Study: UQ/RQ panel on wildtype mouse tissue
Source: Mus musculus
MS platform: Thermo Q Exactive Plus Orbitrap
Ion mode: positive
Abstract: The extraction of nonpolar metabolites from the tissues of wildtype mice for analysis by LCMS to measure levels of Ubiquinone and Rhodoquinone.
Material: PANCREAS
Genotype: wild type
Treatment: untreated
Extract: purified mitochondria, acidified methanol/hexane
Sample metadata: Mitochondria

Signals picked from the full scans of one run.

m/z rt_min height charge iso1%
893.456 10.20 7.5e4 - -
897.485 10.20 3.6e4 1 88
914.463 10.20 3.3e4 - -
788.918 10.20 3.3e4 - -
760.809 10.20 6.2e4 - -
897.490 10.20 3.9e4 1 83
932.480 10.21 3.2e4 - -
818.596 10.21 1.0e5 - -
852.496 10.21 3.7e4 - -
967.488 10.21 4.8e4 - -
804.566 10.22 3.3e4 - -
820.585 10.22 3.3e4 - -
794.561 10.22 4.5e4 - -
853.488 10.22 3.4e4 - -
863.533 10.23 6.3e4 - -
969.485 10.23 5.1e4 - -
907.522 10.23 4.1e4 - -
913.461 10.23 3.7e4 - -
797.576 10.23 3.1e4 - -
907.608 10.23 3.9e4 - -
939.457 10.23 3.5e4 - -
809.594 10.23 6.9e4 - -
781.595 10.23 6.9e4 - -
799.536 10.23 4.3e4 - -
733.587 10.23 3.1e4 - -
836.212 10.24 4.7e4 - -
883.520 10.24 3.3e4 - -
776.552 10.24 6.6e4 - -
828.536 10.24 3.6e4 - -
752.554 10.24 5.3e4 - -
788.917 10.25 3.3e4 - -
852.471 10.25 3.7e4 - -
892.472 10.25 8.4e4 - -
914.464 10.25 3.1e4 - -
718.570 10.26 5.1e4 - -
932.488 10.26 3.1e4 - -
815.680 10.26 1.0e5 - -
994.513 10.26 3.3e4 - -
809.605 10.26 6.9e4 - -
744.590 10.26 4.5e4 - -
817.557 10.26 3.7e4 - -
815.701 10.26 9.9e4 - -
874.725 10.26 7.1e4 - -
807.572 10.27 4.9e4 - -
844.499 10.27 3.5e4 - -
733.580 10.27 3.2e4 - -
932.502 10.27 3.0e4 - -
760.809 10.27 6.3e4 - -
752.546 10.27 4.8e4 - -
799.547 10.27 3.5e4 - -
797.586 10.27 4.0e4 - -
918.541 10.27 3.9e4 - -
844.580 10.27 3.1e4 - -
776.554 10.27 6.9e4 - -
718.577 10.27 4.2e4 - -
875.729 10.28 4.3e4 - -
943.477 10.29 5.5e4 - -
828.549 10.29 3.8e4 - -
743.533 10.29 4.0e4 - -
776.552 10.29 7.2e4 - -
852.487 10.29 3.5e4 - -
945.393 10.30 4.4e4 - -
931.495 10.30 4.1e4 - -
775.592 10.31 1.0e5 - -
776.559 10.31 7.4e4 - -
944.483 10.31 4.2e4 - -
817.552 10.31 3.9e4 - -
844.586 10.31 3.8e4 - -
891.449 10.32 8.0e4 - -
907.523 10.32 4.1e4 - -
969.483 10.32 4.3e4 1 95
826.576 10.32 3.3e4 - -
797.588 10.32 3.2e4 - -
760.809 10.32 5.3e4 - -
932.498 10.32 3.7e4 - -
690.506 10.32 3.2e4 1 41
775.587 10.33 9.9e4 - -
882.488 10.33 4.3e4 - -
794.565 10.33 4.3e4 1 34
943.483 10.33 5.2e4 - -
820.586 10.33 3.7e4 - -
913.458 10.33 3.5e4 - -
866.602 10.33 3.1e4 - -
844.505 10.34 3.2e4 - -
770.517 10.34 4.2e4 - -
892.455 10.34 6.3e4 - -
804.567 10.35 3.3e4 - -
703.574 10.35 5.4e4 - -
777.562 10.35 3.4e4 - -
892.471 10.35 9.1e4 - -
817.544 10.35 4.4e4 - -
772.621 10.35 3.3e4 - -
939.469 10.35 3.2e4 - -
926.511 10.36 3.6e4 - -
856.578 10.36 3.2e4 - -
891.634 10.36 4.3e4 - -
836.283 10.36 4.2e4 - -
761.359 10.36 3.7e4 - -
718.560 10.36 4.6e4 - -
819.607 10.36 5.2e4 - -
797.589 10.36 3.5e4 - -
733.588 10.36 3.2e4 - -
771.504 10.37 3.5e4 - -
931.494 10.37 3.7e4 - -
883.512 10.37 4.1e4 - -
886.564 10.38 8.3e4 - -
844.583 10.38 3.4e4 - -
788.918 10.38 3.3e4 - -
776.550 10.38 7.8e4 - -
770.514 10.38 4.2e4 - -
926.494 10.38 3.1e4 - -
882.492 10.38 3.9e4 - -
863.519 10.39 6.4e4 1 43
945.397 10.39 3.7e4 - -
815.680 10.39 9.8e4 - -
820.584 10.40 3.2e4 - -
943.486 10.41 4.6e4 - -
815.703 10.42 1.0e5 - -
718.559 10.42 4.7e4 - -
851.482 10.42 3.7e4 - -
776.548 10.42 8.9e4 - -
852.493 10.42 4.0e4 - -
718.551 10.42 5.3e4 1 34
797.576 10.42 3.1e4 - -
926.514 10.42 3.1e4 - -
828.538 10.42 4.1e4 - -
891.624 10.42 3.3e4 - -
944.468 10.43 3.4e4 - -
897.490 10.43 3.5e4 - -
913.458 10.44 3.5e4 1 80
931.494 10.44 4.2e4 - -
844.504 10.44 4.2e4 - -
732.575 10.44 9.1e4 - -
809.603 10.45 6.2e4 - -
891.467 10.45 8.3e4 - -
878.550 10.45 5.4e4 - -
852.475 10.45 3.7e4 - -
752.553 10.45 5.7e4 - -
945.422 10.45 4.3e4 - -
733.598 10.45 3.2e4 - -
788.736 10.46 3.4e4 - -
890.618 10.46 5.8e4 - -
770.499 10.46 4.4e4 - -
932.491 10.46 3.1e4 - -
828.509 10.48 3.9e4 - -
872.561 10.48 3.4e4 - -
891.449 10.48 8.4e4 - -
844.501 10.48 3.6e4 1 70
800.645 10.48 3.3e4 - -
809.602 10.48 5.9e4 - -
901.527 10.48 3.6e4 - -
760.809 10.49 6.4e4 - -
826.567 10.49 3.4e4 - -
891.467 10.49 9.0e4 - -
907.523 10.49 3.6e4 - -
931.503 10.50 3.5e4 - -
815.680 10.50 9.9e4 - -
892.456 10.50 6.8e4 - -
945.422 10.50 3.5e4 - -
772.622 10.50 3.0e4 - -
817.561 10.50 3.3e4 - -
851.488 10.50 3.2e4 - -
797.586 10.51 3.1e4 - -
771.504 10.52 3.4e4 - -
772.518 10.52 3.3e4 - -
878.539 10.52 5.6e4 - -
828.540 10.52 3.4e4 - -
820.587 10.52 3.3e4 - -
718.542 10.52 6.8e4 - -
912.564 10.52 3.2e4 - -
891.451 10.52 8.1e4 - -
892.473 10.52 7.8e4 - -
807.563 10.53 3.8e4 - -
969.486 10.53 3.5e4 - -
943.481 10.53 4.4e4 - -
799.529 10.53 3.5e4 - -
882.502 10.53 3.7e4 - -
733.586 10.53 3.3e4 - -
772.615 10.53 3.3e4 - -
907.611 10.53 3.2e4 - -
890.615 10.54 4.6e4 - -
844.505 10.54 3.1e4 1 67
890.633 10.54 4.1e4 - -
926.519 10.54 3.3e4 - -
809.604 10.54 6.5e4 - -
807.572 10.55 4.7e4 - -
932.498 10.55 3.4e4 - -
770.498 10.55 4.3e4 - -
828.526 10.55 3.1e4 - -
878.558 10.56 6.1e4 - -
794.565 10.56 4.4e4 - -
856.577 10.56 3.2e4 - -
907.588 10.56 3.4e4 - -
912.564 10.56 3.1e4 - -
886.558 10.57 7.3e4 - -
850.554 10.57 5.6e4 - -
777.556 10.57 3.7e4 - -
733.584 10.57 3.6e4 - -
890.618 10.58 4.9e4 - -
770.500 10.58 4.2e4 - -
932.488 10.58 3.3e4 - -
933.524 10.58 3.2e4 - -
788.735 10.58 3.8e4 - -
883.519 10.58 3.1e4 - -
882.490 10.59 4.7e4 - -
816.683 10.60 5.8e4 - -
734.352 10.60 4.1e4 - -
761.359 10.60 3.6e4 - -
943.479 10.60 5.2e4 - -
890.608 10.60 4.6e4 - -
907.522 10.60 3.4e4 - -
907.590 10.60 3.4e4 - -
822.550 10.61 3.7e4 - -
788.918 10.61 3.3e4 - -
804.567 10.61 3.1e4 - -
940.455 10.61 4.8e4 - -
770.497 10.61 4.2e4 - -
836.213 10.62 4.2e4 - -
918.540 10.62 3.6e4 1 58
772.620 10.62 3.3e4 - -
836.282 10.62 3.9e4 - -
760.875 10.62 7.6e4 - -
815.700 10.63 1.1e5 - -
850.558 10.63 5.7e4 - -
797.568 10.63 3.3e4 - -
878.563 10.63 6.0e4 - -
770.513 10.63 3.4e4 - -
912.562 10.63 3.4e4 - -
891.466 10.64 7.8e4 1 88
752.547 10.64 4.7e4 - -
733.586 10.64 3.4e4 - -
945.391 10.64 3.2e4 - -
760.809 10.64 5.8e4 - -
777.556 10.64 3.5e4 - -
864.628 10.64 3.3e4 - -
852.499 10.64 3.3e4 - -
907.596 10.64 3.0e4 - -
931.509 10.65 4.9e4 - -
892.455 10.65 6.2e4 - -
815.703 10.66 1.1e5 - -
875.730 10.66 3.9e4 - -
882.493 10.66 3.6e4 - -
799.547 10.66 3.5e4 - -
931.502 10.66 4.0e4 - -
971.460 10.66 3.1e4 - -
901.535 10.67 3.8e4 - -
883.521 10.67 3.3e4 - -
878.543 10.67 5.5e4 - -
970.479 10.68 3.8e4 - -
850.557 10.68 4.8e4 - -
817.548 10.68 3.9e4 - -
878.561 10.68 5.0e4 - -
913.456 10.69 3.1e4 - -
809.606 10.69 6.7e4 - -
738.505 10.69 3.2e4 - -
907.585 10.69 3.7e4 - -
836.280 10.69 3.6e4 - -
932.501 10.69 3.4e4 - -
770.505 10.69 3.4e4 - -
828.535 10.69 3.1e4 - -
939.470 10.70 3.1e4 - -
943.481 10.70 3.7e4 - -
892.473 10.71 6.8e4 - -
820.584 10.71 3.2e4 - -
894.459 10.71 4.0e4 - -
836.213 10.72 4.3e4 1 53
826.570 10.72 3.1e4 - -
891.466 10.72 8.8e4 - -
931.509 10.72 4.5e4 - -
890.602 10.72 4.0e4 - -
734.352 10.72 3.7e4 - -
733.596 10.72 3.3e4 - -
913.432 10.72 3.3e4 - -
943.482 10.73 3.8e4 - -
853.481 10.73 3.2e4 - -
815.704 10.74 1.0e5 - -
722.495 10.74 4.0e4 - -
852.493 10.74 3.4e4 - -
926.509 10.74 3.4e4 - -
882.494 10.74 4.2e4 - -
772.619 10.74 3.3e4 - -
912.567 10.75 3.4e4 - -
788.918 10.75 3.3e4 - -
944.469 10.75 3.2e4 - -
733.591 10.75 3.2e4 - -
939.459 10.75 3.1e4 - -
892.456 10.76 6.3e4 - -
744.570 10.76 5.1e4 - -
850.552 10.76 4.9e4 - -
890.629 10.76 4.0e4 - -
826.572 10.76 3.6e4 1 54
815.681 10.77 9.9e4 - -
874.724 10.77 6.3e4 - -
844.503 10.77 4.9e4 - -
926.522 10.77 3.0e4 1 69
738.487 10.78 4.0e4 - -
907.522 10.78 3.3e4 - -
834.488 10.78 4.4e4 - -
863.525 10.79 6.4e4 - -
943.478 10.79 4.2e4 - -
878.547 10.79 6.2e4 - -
892.458 10.79 6.1e4 - -
771.515 10.79 3.4e4 - -
940.457 10.80 4.8e4 - -
852.496 10.80 3.3e4 - -
912.562 10.80 3.7e4 - -
913.455 10.80 3.1e4 - -
777.558 10.81 3.9e4 - -
943.489 10.82 4.1e4 - -
875.740 10.82 3.4e4 - -
932.492 10.82 3.4e4 - -
834.488 10.82 4.5e4 - -
852.476 10.82 3.5e4 - -
815.680 10.82 1.0e5 1 49
760.875 10.82 7.3e4 - -
826.574 10.82 3.2e4 - -
863.532 10.82 5.6e4 - -
738.488 10.82 3.8e4 - -
788.919 10.82 3.5e4 - -
882.491 10.82 3.3e4 - -
828.532 10.82 3.3e4 - -
945.422 10.82 3.2e4 - -
901.536 10.83 3.6e4 - -
918.536 10.83 3.1e4 1 86
907.592 10.83 3.3e4 - -
809.609 10.83 6.4e4 - -
878.554 10.83 5.6e4 - -
718.533 10.84 1.0e5 - -
913.455 10.84 3.0e4 - -
836.282 10.85 3.4e4 - -
892.474 10.85 5.9e4 - -
931.515 10.85 4.6e4 - -
886.562 10.86 5.8e4 - -
807.577 10.86 3.9e4 - -
738.484 10.86 3.7e4 - -
815.704 10.87 9.6e4 - -
943.476 10.87 3.7e4 - -
772.517 10.87 3.3e4 1 53
734.352 10.87 3.3e4 - -
931.512 10.87 4.1e4 - -
875.730 10.87 3.2e4 - -
945.421 10.88 3.2e4 - -
822.551 10.89 3.7e4 1 47
738.487 10.89 3.8e4 - -
939.470 10.89 3.0e4 - -
850.495 10.90 5.8e4 - -
817.544 10.90 3.8e4 - -
828.557 10.90 3.3e4 - -
788.918 10.90 3.1e4 - -
879.514 10.90 3.3e4 - -
836.282 10.90 3.9e4 - -
852.492 10.91 3.6e4 - -
834.485 10.92 5.5e4 - -
828.536 10.92 3.7e4 - -
886.551 10.92 6.7e4 - -
765.525 10.92 6.6e4 - -
844.498 10.92 4.3e4 - -
907.523 10.92 3.6e4 - -
851.476 10.93 3.2e4 - -
872.575 10.93 3.1e4 - -
900.548 10.93 3.9e4 - -
798.548 10.94 3.8e4 - -
884.544 10.94 4.2e4 - -
824.461 10.94 3.4e4 - -
851.483 10.95 3.5e4 - -
807.585 10.95 3.1e4 - -
891.474 10.95 7.4e4 - -
828.541 10.95 3.4e4 - -
939.456 10.95 3.5e4 1 83
722.496 10.95 3.1e4 - -
931.506 10.96 4.0e4 - -
738.485 10.96 3.4e4 - -
916.442 10.96 3.1e4 - -
883.516 10.96 3.5e4 - -
895.460 10.97 8.6e4 1 71
777.561 10.97 3.3e4 - -
854.459 10.97 4.6e4 - -
850.570 10.97 4.4e4 - -
844.500 10.97 4.3e4 - -
882.497 10.97 4.8e4 - -
780.447 10.97 4.0e4 - -
879.503 10.97 3.2e4 - -
872.574 10.97 3.2e4 - -
852.470 10.97 5.5e4 - -
846.482 10.97 4.4e4 - -
847.467 10.97 4.0e4 - -
853.474 10.98 4.8e4 - -
878.535 10.98 4.7e4 - -
822.565 10.98 3.1e4 - -
946.477 10.98 4.1e4 - -
868.458 10.98 3.3e4 - -
817.554 10.98 3.1e4 - -
864.503 10.98 1.0e5 1 63
765.525 10.98 6.1e4 - -
846.457 10.99 5.0e4 1 73
883.505 10.99 3.9e4 - -
898.466 10.99 3.9e4 - -
854.484 10.99 4.2e4 - -
866.495 10.99 3.8e4 - -
916.436 10.99 3.6e4 - -
